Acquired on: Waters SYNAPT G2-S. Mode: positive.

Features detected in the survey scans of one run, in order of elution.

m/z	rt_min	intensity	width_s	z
748.489	12.17	9.6e2	42	-
790.515	12.17	9.6e2	29	-
813.607	12.23	1.5e3	66	-
709.470	12.23	1.2e3	24	-
789.495	12.23	9.3e2	57	-
774.523	12.23	9.1e2	52	-
171.100	12.23	7.7e2	66	-
845.541	12.31	1.8e3	41	-
829.544	12.31	1.6e3	29	-
700.567	12.31	1.2e3	25	-
699.573	12.31	1.2e3	29	-
827.527	12.31	9.2e2	25	-
375.214	12.31	8.8e2	54	-
812.621	12.45	1.8e3	49	-
173.079	12.45	1.7e3	45	-
413.267	12.45	1.4e3	20	-
821.090	12.50	9.1e2	36	-
174.128	12.50	8.6e2	49	-
766.488	12.56	2.0e3	37	-
772.514	12.56	1.4e3	25	-
694.618	12.56	1.1e3	32	-
793.552	12.56	9.0e2	40	-
171.150	12.64	1.4e3	106	-
801.549	12.64	1.3e3	24	-
724.497	12.64	1.3e3	32	-
784.506	12.64	1.1e3	52	-
803.555	12.64	1.1e3	44	-
148.087	12.64	7.3e2	25	-
735.571	12.70	1.5e3	29	-
821.519	12.70	1.5e3	29	-
725.474	12.70	1.3e3	57	-
768.485	12.70	1.1e3	29	-
786.514	12.70	8.7e2	32	-
811.670	12.70	8.4e2	36	-
723.471	12.70	8.1e2	40	-
814.523	12.70	8.1e2	29	-
810.532	12.70	7.6e2	32	-
842.548	12.70	6.7e2	44	-
748.482	12.78	1.0e3	25	-
773.483	12.78	9.6e2	24	-
841.560	12.78	9.5e2	25	-
759.563	12.78	8.0e2	49	-
725.557	12.84	1.1e3	29	-
793.513	12.84	9.0e2	29	-
807.058	12.92	9.9e2	20	-
791.510	12.92	9.4e2	44	-
716.453	12.92	7.2e2	32	-
763.497	13.18	1.0e3	42	-
735.563	13.32	1.7e3	34	-
801.558	13.47	1.5e3	34	-
813.539	13.47	1.1e3	54	-
359.167	13.53	2.0e3	12	-
138.972	13.53	2.0e3	20	-
141.936	13.53	1.6e3	17	-
133.064	13.53	1.5e3	12	-
127.980	13.61	1.1e3	25	-
139.964	13.61	9.1e2	25	-
221.895	13.61	5.8e2	21	-
184.885	13.67	1.3e3	21	-
347.816	13.67	4.9e2	40	-
229.861	13.67	4.7e2	32	-
330.815	13.67	4.1e2	28	-
271.892	13.67	3.9e2	23	-
160.965	13.67	3.4e2	40	-
154.991	13.75	6.1e2	25	-
217.860	13.81	1.9e3	40	-
136.464	13.81	7.6e2	28	-
116.976	13.81	7.0e2	53	-
259.867	13.81	5.7e2	36	-
263.867	13.81	5.5e2	45	-
179.064	13.81	5.3e2	28	-
295.837	13.89	1.1e3	45	-
172.862	13.89	1.0e3	61	-
102.014	13.89	9.3e2	68	-
173.870	13.89	8.4e2	52	-
149.956	13.89	7.8e2	36	-
127.458	13.89	6.0e2	36	-
102.456	13.89	3.3e2	28	-
152.449	13.89	3.3e2	16	-
318.791	13.89	3.0e2	28	-
189.865	13.89	3.0e2	36	-
276.894	13.89	3.0e2	20	-
336.864	13.89	3.0e2	48	-
312.320	13.89	3.0e2	36	-
201.907	13.89	2.8e2	43	-
204.396	13.89	2.5e2	28	-
158.003	13.89	2.2e2	51	-
204.948	13.89	2.0e2	23	-
135.993	13.94	1.4e3	65	-
453.784	13.94	1.2e3	25	-
408.787	13.94	7.7e2	48	-
260.862	13.94	6.9e2	33	-
210.408	13.94	6.9e2	25	-
110.962	13.94	6.2e2	56	-
385.835	13.94	5.8e2	56	-
196.411	13.94	5.5e2	51	-
207.985	13.94	4.7e2	12	-
151.945	13.94	4.6e2	33	-
226.394	13.94	3.9e2	36	-
329.809	13.94	3.8e2	23	-
